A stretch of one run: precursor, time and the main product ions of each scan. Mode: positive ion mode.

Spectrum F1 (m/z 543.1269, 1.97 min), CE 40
{136.0619, 50}
{155.9904, 19}
{300.9404, 49}
{300.9818, 81}
{324.1969, 21}
{381.0818, 120}
{382.0194, 33}
{423.0806, 34}
{543.1321, 999}

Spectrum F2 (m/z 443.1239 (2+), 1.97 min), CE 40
{85.0291, 283}
{97.0286, 148}
{127.0392, 218}
{182.0335, 296}
{186.9693, 151}
{191.0387, 370}
{198.9689, 272}
{200.0446, 154}
{215.2350, 157}
{215.2612, 299}
{216.9800, 143}
{234.9903, 162}
{272.0654, 999}
{277.0006, 712}
{281.0719, 185}
{307.0102, 176}
{362.0969, 379}
{443.1234, 181}

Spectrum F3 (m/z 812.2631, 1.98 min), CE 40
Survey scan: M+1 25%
{284.3025, 287}
{300.9476, 999}
{300.9891, 599}
{512.7514, 325}
{721.5716, 273}

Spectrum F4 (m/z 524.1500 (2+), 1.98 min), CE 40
{85.0288, 300}
{97.0288, 264}
{127.0389, 175}
{136.0622, 999}
{182.0345, 482}
{182.0834, 190}
{191.0400, 510}
{200.0443, 239}
{216.2633, 988}
{216.2885, 214}
{232.0845, 180}
{272.0656, 682}
{300.9547, 223}
{350.0591, 210}
{353.0914, 830}
{362.0977, 229}
{443.1233, 892}
{524.1509, 350}

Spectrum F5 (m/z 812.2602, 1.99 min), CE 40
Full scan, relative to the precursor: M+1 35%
{214.1591, 999}
{300.9600, 261}
{328.2136, 62}
{608.1043, 76}

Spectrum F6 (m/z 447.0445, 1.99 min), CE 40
{136.0619, 301}
{178.9653, 191}
{190.9653, 180}
{194.9013, 173}
{217.2198, 485}
{217.2462, 868}
{238.9847, 234}
{280.9967, 999}
{300.9455, 190}
{300.9768, 234}
{311.0076, 318}
{349.2162, 158}
{401.0370, 281}
{403.8817, 156}

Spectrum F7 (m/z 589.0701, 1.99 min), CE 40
{98.9759, 357}
{132.9581, 395}
{158.9749, 227}
{170.9964, 366}
{174.9697, 320}
{182.9968, 294}
{201.0069, 321}
{216.9792, 316}
{219.0177, 224}
{261.0286, 594}
{277.0002, 944}
{279.0390, 269}
{300.9496, 331}
{307.0105, 425}
{321.0490, 389}
{381.0699, 264}
{387.3808, 230}
{423.0786, 999}

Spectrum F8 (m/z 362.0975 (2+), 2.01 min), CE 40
{69.0342, 217}
{85.0290, 544}
{127.0391, 346}
{143.9564, 184}
{145.0497, 195}
{182.0344, 227}
{191.0392, 498}
{200.0443, 359}
{212.9781, 368}
{216.1531, 528}
{258.9831, 913}
{261.0276, 194}
{272.0660, 381}
{281.0713, 999}
{281.5716, 177}
{286.9789, 408}
{343.9998, 450}
{380.0209, 519}

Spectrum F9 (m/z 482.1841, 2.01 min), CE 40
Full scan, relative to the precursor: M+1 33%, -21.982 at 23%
{65.9844, 36}
{74.0971, 92}
{136.0626, 48}
{140.0681, 999}
{176.9264, 40}
{214.9197, 530}
{264.1614, 40}
{297.3665, 36}
{300.9662, 131}
{423.2341, 40}

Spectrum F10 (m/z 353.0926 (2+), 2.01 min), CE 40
{57.0342, 131}
{73.0290, 107}
{85.0292, 187}
{98.9757, 124}
{127.0390, 128}
{158.9971, 120}
{170.9972, 109}
{182.0335, 374}
{182.9971, 124}
{191.0392, 337}
{200.0445, 93}
{201.0078, 152}
{219.0187, 113}
{219.7837, 116}
{263.0601, 231}
{272.0655, 999}
{272.5676, 171}
{353.0927, 918}

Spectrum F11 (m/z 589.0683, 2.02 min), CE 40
{98.9759, 428}
{110.9758, 289}
{132.9583, 366}
{170.9979, 322}
{174.9695, 370}
{182.9970, 310}
{186.9695, 516}
{198.9694, 591}
{201.0080, 498}
{219.0185, 319}
{234.9908, 433}
{261.0290, 455}
{277.0001, 999}
{300.9512, 340}
{307.0114, 393}
{321.0502, 370}
{337.0216, 360}
{423.0800, 982}

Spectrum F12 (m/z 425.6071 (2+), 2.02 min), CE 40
{69.0339, 232}
{73.6155, 172}
{76.0224, 303}
{77.9700, 171}
{85.0292, 442}
{127.0391, 353}
{145.0505, 194}
{162.0222, 278}
{179.0495, 327}
{218.2645, 999}
{245.0505, 191}
{261.0297, 271}
{264.0760, 231}
{300.9737, 272}
{304.7302, 204}
{308.0903, 177}
{344.5806, 260}
{411.8075, 333}

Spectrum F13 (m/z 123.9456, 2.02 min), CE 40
{80.0501, 953}
{96.0451, 999}
{110.6372, 639}

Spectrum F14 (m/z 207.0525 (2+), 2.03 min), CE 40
{55.9353, 190}
{85.0290, 217}
{90.9483, 254}
{98.9760, 305}
{105.9350, 172}
{128.9862, 197}
{146.0232, 211}
{146.0601, 612}
{147.0439, 285}
{161.9610, 256}
{163.9776, 197}
{164.0706, 999}
{165.0073, 190}
{170.9969, 254}
{178.9567, 225}
{189.0548, 178}
{189.1030, 356}
{216.8985, 382}

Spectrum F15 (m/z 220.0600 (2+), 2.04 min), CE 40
{55.9352, 471}
{58.0659, 999}
{72.0812, 331}
{72.9378, 522}
{84.0450, 412}
{90.9483, 599}
{98.9756, 404}
{118.9425, 374}
{135.9454, 434}
{145.9662, 321}
{149.9610, 328}
{165.9928, 320}
{174.1135, 345}
{177.9569, 738}
{191.9720, 333}
{201.9564, 377}
{214.9557, 492}
{214.9824, 569}

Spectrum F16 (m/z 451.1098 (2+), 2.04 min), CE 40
{69.0339, 198}
{85.0288, 999}
{97.0290, 294}
{127.0390, 741}
{145.0497, 393}
{174.9688, 239}
{186.9698, 424}
{198.9678, 197}
{216.8466, 870}
{216.9800, 185}
{234.9900, 277}
{276.9989, 585}
{280.0518, 301}
{281.0519, 130}
{300.9635, 279}
{337.0190, 303}
{339.0213, 135}
{397.0428, 462}

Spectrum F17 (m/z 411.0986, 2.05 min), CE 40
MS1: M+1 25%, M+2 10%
{101.0087, 110}
{129.0037, 86}
{143.0191, 227}
{155.0188, 172}
{161.0297, 93}
{167.0188, 158}
{173.0298, 99}
{185.0296, 281}
{197.0299, 80}
{216.8255, 290}
{245.0510, 999}
{246.0527, 106}
{263.0612, 108}
{275.0611, 131}
{300.9633, 85}
{305.0725, 96}
{365.0930, 130}
{411.0975, 83}

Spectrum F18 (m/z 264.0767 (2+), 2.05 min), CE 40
{69.0341, 86}
{72.9378, 128}
{73.0289, 79}
{85.0289, 161}
{90.9482, 81}
{97.0290, 104}
{122.0715, 999}
{127.0390, 114}
{144.0478, 268}
{155.0189, 123}
{174.0448, 105}
{183.0501, 151}
{185.0307, 75}
{191.9720, 239}
{208.8839, 71}
{214.8308, 226}
{245.0507, 199}
{245.9454, 78}

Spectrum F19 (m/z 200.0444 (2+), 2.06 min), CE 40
{55.9352, 84}
{85.0289, 105}
{95.0496, 90}
{96.0530, 179}
{98.9759, 122}
{110.9756, 91}
{122.0966, 320}
{124.0477, 164}
{136.1122, 221}
{140.0467, 298}
{141.0502, 999}
{156.0738, 349}
{164.1071, 840}
{170.9971, 113}
{182.1178, 309}
{183.9123, 180}
{201.9226, 111}
{219.4333, 86}

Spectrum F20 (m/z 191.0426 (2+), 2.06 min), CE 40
{70.9586, 251}
{72.9378, 191}
{90.9483, 201}
{114.9844, 422}
{116.9637, 247}
{130.9791, 807}
{132.9948, 202}
{144.9584, 304}
{145.0649, 160}
{145.9667, 463}
{148.0757, 999}
{148.9897, 306}
{149.9612, 201}
{158.9742, 296}
{162.9689, 353}
{163.9772, 275}
{176.9846, 399}
{177.9565, 636}

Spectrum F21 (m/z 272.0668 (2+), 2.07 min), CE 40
{57.0343, 132}
{73.0291, 205}
{85.0290, 191}
{97.0288, 150}
{98.9758, 207}
{146.0231, 191}
{155.0284, 145}
{158.9966, 188}
{161.0284, 135}
{170.9967, 203}
{182.0338, 490}
{191.0391, 955}
{200.0442, 340}
{201.0074, 135}
{219.0178, 193}
{261.0283, 162}
{263.0608, 178}
{272.0652, 999}

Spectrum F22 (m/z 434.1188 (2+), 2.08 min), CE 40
{69.0340, 107}
{85.0288, 205}
{97.0286, 164}
{127.0394, 132}
{182.0342, 499}
{182.9974, 108}
{191.0389, 353}
{214.2354, 97}
{214.2736, 316}
{221.5831, 123}
{263.0590, 278}
{263.5615, 109}
{264.0759, 97}
{272.0660, 293}
{300.9703, 115}
{353.0921, 999}
{353.5935, 253}
{434.1173, 583}

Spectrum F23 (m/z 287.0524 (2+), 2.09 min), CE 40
{69.0342, 149}
{81.0338, 193}
{85.0288, 451}
{97.0286, 133}
{98.9758, 150}
{119.0179, 146}
{127.0389, 186}
{143.0014, 212}
{145.0498, 161}
{174.0186, 182}
{197.0217, 163}
{206.0261, 594}
{215.2852, 447}
{215.3124, 241}
{248.9930, 143}
{287.0531, 999}
{291.0022, 256}
{300.9653, 202}

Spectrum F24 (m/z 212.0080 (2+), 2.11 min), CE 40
{55.9352, 221}
{56.9658, 210}
{89.0079, 248}
{101.9972, 663}
{103.0396, 203}
{110.0608, 216}
{111.0021, 536}
{125.0001, 244}
{134.0053, 337}
{135.0023, 210}
{144.0079, 320}
{147.9925, 280}
{156.9970, 536}
{158.9963, 256}
{180.0001, 830}
{189.0058, 397}
{215.9275, 999}
{300.9525, 271}

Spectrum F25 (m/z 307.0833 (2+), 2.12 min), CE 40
{58.9958, 80}
{76.0221, 926}
{84.0450, 442}
{86.9906, 27}
{116.0167, 253}
{130.0500, 250}
{142.0322, 128}
{144.0115, 171}
{162.0220, 575}
{170.0271, 54}
{179.0486, 999}
{187.0538, 30}
{215.0489, 41}
{216.9267, 44}
{233.0593, 294}
{245.0590, 63}
{291.0651, 40}
{307.0825, 24}

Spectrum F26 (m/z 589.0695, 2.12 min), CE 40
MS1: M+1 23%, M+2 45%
{132.9583, 363}
{144.9582, 161}
{158.9742, 212}
{170.9971, 180}
{174.9699, 333}
{182.9967, 173}
{186.9690, 565}
{198.9691, 533}
{216.9799, 192}
{234.9907, 375}
{277.0003, 999}
{300.9475, 181}
{300.9869, 161}
{307.0109, 265}
{337.0222, 279}
{397.0427, 248}
{409.0053, 156}
{423.0807, 422}

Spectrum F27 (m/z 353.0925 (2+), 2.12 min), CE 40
{57.0342, 135}
{62.3798, 112}
{84.9604, 114}
{85.0290, 160}
{97.0289, 159}
{127.0392, 171}
{173.0209, 152}
{182.0333, 470}
{182.9975, 126}
{191.0395, 283}
{201.0081, 141}
{216.4588, 708}
{261.0288, 157}
{263.0599, 226}
{272.0650, 825}
{272.5677, 142}
{300.9725, 165}
{353.0923, 999}

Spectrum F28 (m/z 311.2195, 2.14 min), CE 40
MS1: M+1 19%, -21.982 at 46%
{78.0179, 78}
{84.0451, 48}
{121.0649, 56}
{182.0488, 78}
{193.0526, 40}
{216.8406, 261}
{220.8672, 73}
{260.8611, 41}
{264.9632, 41}
{300.9743, 78}
{311.2191, 999}

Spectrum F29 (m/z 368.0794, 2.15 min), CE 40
{87.0226, 75}
{97.0293, 93}
{98.9756, 96}
{155.0286, 91}
{155.9132, 97}
{158.9970, 126}
{161.0292, 80}
{170.9959, 84}
{182.0347, 147}
{191.0397, 267}
{272.0654, 999}
{300.9557, 142}
{309.2757, 90}

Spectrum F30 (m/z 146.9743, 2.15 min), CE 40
{50.9740, 172}
{68.9977, 603}
{87.0084, 230}
{90.9482, 225}
{103.9394, 190}
{119.0489, 324}
{129.0181, 999}

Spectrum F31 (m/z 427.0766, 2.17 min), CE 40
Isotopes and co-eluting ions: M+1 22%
{98.9756, 629}
{110.9756, 479}
{128.9861, 206}
{136.0621, 594}
{143.0016, 161}
{144.9810, 242}
{158.9973, 314}
{170.9971, 483}
{182.9974, 414}
{201.0062, 592}
{219.0186, 281}
{243.0175, 252}
{261.0276, 999}
{279.0386, 264}
{291.0372, 191}
{306.9748, 264}
{321.0484, 592}
{427.0757, 667}

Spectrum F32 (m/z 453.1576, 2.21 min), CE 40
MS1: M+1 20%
{99.9297, 32}
{296.7937, 35}
{300.9480, 65}
{300.9823, 57}
{453.1578, 999}

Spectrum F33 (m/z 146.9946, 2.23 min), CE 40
{68.9977, 606}
{87.0081, 346}
{90.9482, 151}
{102.0493, 127}
{106.1172, 122}
{119.0492, 229}
{129.0184, 999}

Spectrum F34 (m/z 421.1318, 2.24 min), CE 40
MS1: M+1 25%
{72.9377, 59}
{130.9788, 55}
{132.9583, 40}
{147.0554, 33}
{180.8883, 75}
{190.8723, 34}
{208.8840, 70}
{220.9184, 42}
{300.9621, 79}
{358.9157, 50}
{362.8419, 34}
{376.9254, 41}
{421.1313, 999}

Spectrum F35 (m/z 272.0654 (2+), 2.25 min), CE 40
{73.0290, 198}
{85.0291, 201}
{97.0287, 164}
{98.9755, 231}
{127.0388, 159}
{158.0130, 177}
{170.9972, 211}
{176.0238, 290}
{182.0334, 426}
{191.0386, 999}
{200.0435, 351}
{203.8834, 286}
{216.8919, 191}
{218.0578, 441}
{243.9896, 207}
{258.9018, 185}
{263.0596, 173}
{272.0653, 964}

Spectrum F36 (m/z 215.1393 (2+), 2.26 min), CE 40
{55.9351, 153}
{62.3841, 119}
{70.0657, 104}
{72.0815, 999}
{113.0344, 267}
{130.9814, 267}
{154.9951, 154}
{156.9808, 105}
{158.9766, 334}
{168.9254, 207}
{169.0108, 231}
{184.9124, 98}
{196.9192, 183}
{197.0067, 199}
{200.9511, 141}
{203.9122, 174}
{215.1390, 754}
{300.9692, 215}

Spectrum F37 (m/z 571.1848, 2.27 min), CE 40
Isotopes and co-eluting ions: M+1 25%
{54.0236, 60}
{59.9083, 68}
{61.9646, 72}
{68.9639, 68}
{153.1906, 86}
{300.9718, 483}
{307.1005, 140}
{406.9433, 75}
{456.9875, 85}
{571.1839, 999}

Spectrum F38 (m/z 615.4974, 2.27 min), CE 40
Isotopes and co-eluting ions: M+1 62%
{79.0706, 105}
{199.0245, 122}
{241.7440, 105}
{300.9568, 251}
{489.7341, 106}
{492.1055, 125}
{615.4946, 999}

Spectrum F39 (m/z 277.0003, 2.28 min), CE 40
{55.9352, 236}
{56.9656, 447}
{72.9378, 420}
{84.9602, 430}
{98.9756, 189}
{124.9911, 641}
{132.9587, 232}
{143.0016, 999}
{160.1335, 194}
{161.0123, 594}
{165.9925, 231}
{205.0023, 478}
{205.9876, 419}
{208.8839, 496}
{218.8685, 209}
{223.0127, 466}
{248.9915, 485}
{267.0023, 427}

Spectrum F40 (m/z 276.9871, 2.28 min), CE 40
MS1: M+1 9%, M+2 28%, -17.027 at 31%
{55.9351, 234}
{56.9655, 506}
{72.9378, 347}
{84.9602, 382}
{124.9912, 624}
{132.9585, 245}
{143.0015, 999}
{147.9822, 214}
{160.1334, 226}
{161.0121, 571}
{165.9920, 251}
{205.0023, 471}
{205.9873, 303}
{208.8837, 559}
{223.0124, 450}
{236.8779, 231}
{248.9917, 471}
{267.0018, 400}

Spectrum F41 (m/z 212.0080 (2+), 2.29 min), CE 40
{55.9352, 176}
{62.3862, 207}
{101.9972, 322}
{111.0021, 230}
{111.0919, 266}
{125.0000, 229}
{134.0054, 316}
{144.0072, 222}
{147.9914, 166}
{153.0546, 153}
{156.9973, 336}
{158.9951, 165}
{166.0862, 203}
{180.0001, 257}
{181.0502, 246}
{181.9175, 178}
{215.8201, 999}
{300.9572, 191}

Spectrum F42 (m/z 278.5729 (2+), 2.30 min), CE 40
{55.9352, 298}
{71.9299, 164}
{72.9377, 459}
{84.0449, 617}
{90.9483, 410}
{129.9712, 194}
{130.0498, 401}
{132.9588, 265}
{147.9814, 346}
{149.0235, 999}
{165.9923, 443}
{187.9774, 182}
{205.9874, 893}
{216.4604, 457}
{259.9626, 179}
{261.8887, 225}
{264.9642, 199}
{298.0524, 189}

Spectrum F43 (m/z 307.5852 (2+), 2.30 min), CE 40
{58.9958, 78}
{76.0221, 938}
{76.0398, 143}
{84.0449, 872}
{116.0167, 266}
{130.0500, 641}
{142.0320, 127}
{144.0114, 162}
{162.0219, 592}
{177.0328, 110}
{179.0485, 999}
{217.2582, 110}
{231.0444, 123}
{233.0595, 289}
{235.0215, 63}
{245.0598, 63}
{275.5678, 55}
{355.0744, 115}

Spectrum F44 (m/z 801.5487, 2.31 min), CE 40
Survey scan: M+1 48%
{300.7985, 279}
{300.9242, 282}
{300.9713, 934}
{359.9479, 318}
{709.8068, 325}
{787.0502, 429}
{801.5435, 999}

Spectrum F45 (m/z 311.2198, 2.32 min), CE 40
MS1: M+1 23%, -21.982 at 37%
{55.9353, 51}
{72.9383, 39}
{121.0650, 67}
{205.8202, 43}
{208.8846, 49}
{215.8200, 75}
{215.8538, 151}
{220.8665, 78}
{300.9597, 72}
{311.2190, 999}

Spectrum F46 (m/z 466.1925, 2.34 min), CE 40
{188.0916, 139}
{216.0264, 181}
{216.0511, 999}
{278.8143, 150}
{300.9480, 187}
{300.9820, 191}
{304.1393, 906}
{334.8077, 112}
{362.8068, 115}
{420.8083, 336}
{466.1923, 897}

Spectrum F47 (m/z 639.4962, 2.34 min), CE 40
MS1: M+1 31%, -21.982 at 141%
{157.8055, 142}
{164.1345, 168}
{300.9554, 552}
{301.0175, 172}
{627.3771, 162}
{639.4957, 999}

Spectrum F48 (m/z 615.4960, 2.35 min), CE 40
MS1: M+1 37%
{97.9740, 114}
{300.0034, 152}
{300.9552, 246}
{615.4947, 999}

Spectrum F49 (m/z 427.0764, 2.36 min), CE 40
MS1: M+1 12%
{98.9755, 450}
{110.9757, 254}
{136.0618, 373}
{158.9968, 286}
{170.9967, 281}
{182.9968, 299}
{201.0078, 482}
{215.0894, 383}
{215.1152, 999}
{219.0179, 322}
{237.0279, 156}
{243.0172, 196}
{261.0294, 652}
{279.0374, 188}
{300.9601, 436}
{321.0494, 350}
{351.0641, 153}
{427.0746, 315}

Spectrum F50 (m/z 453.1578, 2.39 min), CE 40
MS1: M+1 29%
{89.0285, 29}
{111.9461, 33}
{300.9547, 66}
{376.9256, 38}
{453.1591, 999}

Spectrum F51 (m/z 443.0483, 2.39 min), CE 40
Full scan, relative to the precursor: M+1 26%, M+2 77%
{149.1434, 290}
{174.9695, 433}
{182.0359, 305}
{186.9700, 410}
{191.0402, 375}
{198.9689, 472}
{272.0651, 999}
{277.0009, 909}
{300.9796, 968}

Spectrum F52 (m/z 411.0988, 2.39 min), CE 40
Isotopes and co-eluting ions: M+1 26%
{143.0191, 393}
{185.0304, 456}
{208.8834, 284}
{245.0502, 999}
{246.0510, 214}
{263.0636, 203}
{264.8716, 305}
{275.0619, 349}
{300.9680, 569}
{327.8951, 199}
{342.2655, 210}
{354.8708, 228}
{411.0976, 204}

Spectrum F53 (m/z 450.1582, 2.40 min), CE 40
{63.9630, 87}
{72.0972, 84}
{300.9492, 196}
{450.1581, 999}

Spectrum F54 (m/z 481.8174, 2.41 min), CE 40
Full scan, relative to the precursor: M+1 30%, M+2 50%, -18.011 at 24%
{140.0682, 999}
{169.0736, 250}
{194.2478, 263}
{300.9741, 543}
{336.1371, 306}
{422.8080, 349}
{467.7999, 361}
{481.8180, 866}

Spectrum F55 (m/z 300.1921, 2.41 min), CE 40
{55.9353, 95}
{69.9981, 86}
{70.0658, 342}
{72.0043, 89}
{84.9602, 91}
{167.1182, 90}
{181.0496, 97}
{183.9135, 122}
{199.0711, 142}
{201.9232, 140}
{216.0233, 121}
{216.0612, 317}
{230.0567, 133}
{241.1182, 115}
{258.0535, 139}
{258.9028, 149}
{286.0475, 191}
{300.1926, 999}

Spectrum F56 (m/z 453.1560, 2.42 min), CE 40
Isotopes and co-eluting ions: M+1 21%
{217.8166, 204}
{252.7466, 33}
{291.1066, 40}
{300.9625, 81}
{399.7944, 46}
{453.1581, 999}

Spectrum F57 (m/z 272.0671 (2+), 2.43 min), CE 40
{55.9353, 170}
{73.0291, 182}
{98.9758, 258}
{146.0237, 193}
{158.9967, 222}
{170.9973, 199}
{176.0234, 282}
{182.0334, 486}
{191.0390, 999}
{200.0441, 350}
{203.8843, 246}
{213.9959, 903}
{216.8920, 245}
{243.9912, 171}
{258.9029, 191}
{263.0605, 206}
{272.0656, 811}
{300.9622, 283}

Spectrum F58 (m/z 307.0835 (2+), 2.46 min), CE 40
{76.0221, 168}
{76.0400, 163}
{84.0450, 999}
{116.0166, 53}
{130.0500, 773}
{131.0446, 91}
{162.0221, 151}
{177.0329, 190}
{179.0487, 204}
{185.0380, 86}
{231.0435, 249}
{235.0208, 128}
{243.0436, 91}
{257.0771, 75}
{275.5668, 94}
{298.5699, 83}
{307.0832, 57}
{355.0741, 215}

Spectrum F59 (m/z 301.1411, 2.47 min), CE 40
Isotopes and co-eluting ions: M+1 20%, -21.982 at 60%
{70.0657, 47}
{121.0731, 44}
{142.1337, 49}
{203.9389, 61}
{230.0587, 111}
{249.3073, 48}
{254.9064, 60}
{258.0513, 171}
{273.0278, 101}
{286.0476, 156}
{291.0398, 74}
{301.1412, 999}

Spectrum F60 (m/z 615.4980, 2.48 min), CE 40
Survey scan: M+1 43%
{147.1678, 99}
{215.8067, 999}
{298.0496, 91}
{300.9473, 112}
{300.9771, 135}
{321.8698, 93}
{327.1601, 118}
{425.9677, 100}
{523.0085, 105}
{615.4953, 772}

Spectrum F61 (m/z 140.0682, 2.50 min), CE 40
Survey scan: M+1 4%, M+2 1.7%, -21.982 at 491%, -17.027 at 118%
{125.0234, 999}
{130.9816, 812}
{140.0684, 441}

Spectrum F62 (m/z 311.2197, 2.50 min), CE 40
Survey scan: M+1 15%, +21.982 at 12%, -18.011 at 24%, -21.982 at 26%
{55.9352, 56}
{71.9764, 33}
{72.9378, 52}
{76.0221, 45}
{107.0484, 44}
{121.0642, 48}
{147.1023, 41}
{183.9114, 39}
{216.8522, 327}
{220.8677, 51}
{221.9284, 39}
{239.9388, 39}
{248.2504, 34}
{297.9422, 55}
{300.9578, 78}
{311.2191, 999}

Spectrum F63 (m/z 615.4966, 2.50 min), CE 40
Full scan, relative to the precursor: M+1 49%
{81.0477, 98}
{147.9123, 99}
{300.9574, 296}
{301.0075, 93}
{615.4960, 999}

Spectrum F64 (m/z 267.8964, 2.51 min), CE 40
{136.0615, 999}

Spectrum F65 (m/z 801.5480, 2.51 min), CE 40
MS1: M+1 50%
{188.8691, 124}
{189.1203, 120}
{215.8893, 999}
{215.9153, 330}
{291.0529, 138}
{300.9643, 464}
{801.5503, 355}

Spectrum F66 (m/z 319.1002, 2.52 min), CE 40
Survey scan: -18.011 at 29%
{55.9354, 95}
{72.9379, 83}
{84.9611, 63}
{132.9581, 82}
{157.0486, 124}
{208.8845, 114}
{217.2181, 514}
{218.8690, 148}
{236.8815, 67}
{300.9709, 120}
{308.9044, 66}
{319.1002, 999}

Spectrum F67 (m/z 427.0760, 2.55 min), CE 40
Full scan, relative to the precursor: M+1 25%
{98.9756, 335}
{128.9859, 139}
{136.0613, 334}
{158.9966, 153}
{170.9962, 122}
{182.9968, 135}
{190.8736, 105}
{201.0075, 252}
{208.8826, 135}
{215.9547, 999}
{219.0179, 141}
{227.1852, 86}
{261.0276, 490}
{279.0379, 190}
{300.9572, 259}
{321.0502, 225}
{427.0729, 274}

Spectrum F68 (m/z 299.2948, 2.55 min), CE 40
{55.9352, 247}
{57.0707, 367}
{70.0658, 203}
{81.0339, 175}
{81.0706, 136}
{84.0449, 345}
{103.0759, 181}
{124.0755, 139}
{130.0503, 289}
{152.0720, 154}
{181.0499, 391}
{182.0529, 210}
{183.9129, 370}
{198.8532, 169}
{203.9386, 153}
{257.0761, 255}
{270.9825, 145}
{299.2956, 999}

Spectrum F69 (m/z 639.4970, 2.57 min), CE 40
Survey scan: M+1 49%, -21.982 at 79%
{127.9433, 88}
{133.8645, 80}
{135.9208, 81}
{214.2134, 371}
{214.2393, 999}
{300.9738, 304}
{380.0822, 94}
{639.4913, 514}

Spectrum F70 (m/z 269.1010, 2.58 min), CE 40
{136.0618, 999}
{137.0664, 825}
{215.2164, 89}
{255.8803, 32}

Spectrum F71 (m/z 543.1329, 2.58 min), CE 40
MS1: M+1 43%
{58.0280, 170}
{300.9398, 316}
{300.9809, 594}
{455.0832, 168}
{543.1299, 999}

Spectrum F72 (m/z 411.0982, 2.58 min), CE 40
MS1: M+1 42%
{190.8723, 351}
{208.8818, 534}
{236.8776, 534}
{245.0511, 999}
{264.8716, 500}
{300.9817, 526}

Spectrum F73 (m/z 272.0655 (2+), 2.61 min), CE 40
{55.9352, 200}
{85.0290, 180}
{146.0234, 196}
{158.0130, 313}
{158.9974, 193}
{176.0233, 604}
{182.0337, 427}
{191.0389, 968}
{200.0446, 180}
{202.9130, 214}
{203.8847, 206}
{213.9232, 181}
{216.8920, 311}
{220.1965, 305}
{243.9899, 361}
{258.9021, 309}
{263.0604, 204}
{272.0661, 999}

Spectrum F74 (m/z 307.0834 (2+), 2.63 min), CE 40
{76.0222, 150}
{76.0399, 171}
{84.0450, 999}
{130.0500, 877}
{131.0447, 115}
{162.0220, 134}
{177.0331, 222}
{179.0487, 185}
{185.0385, 74}
{231.0438, 286}
{235.0206, 116}
{243.0434, 89}
{257.0761, 62}
{269.5671, 51}
{275.5671, 132}
{298.5707, 68}
{307.0831, 63}
{355.0742, 224}

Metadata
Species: Triticum aestivum
Mass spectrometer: Thermo Q Exactive HF-X Orbitrap
This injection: method: positive polarity, C18; extract: 80% methanol; strain: Zhengmai 7698; material: grain; chromatography: Reversed phase; Thermo Hypersil GOLD C18 (100 x 2.1mm, 1.9um); sample source: wheat grains
Study: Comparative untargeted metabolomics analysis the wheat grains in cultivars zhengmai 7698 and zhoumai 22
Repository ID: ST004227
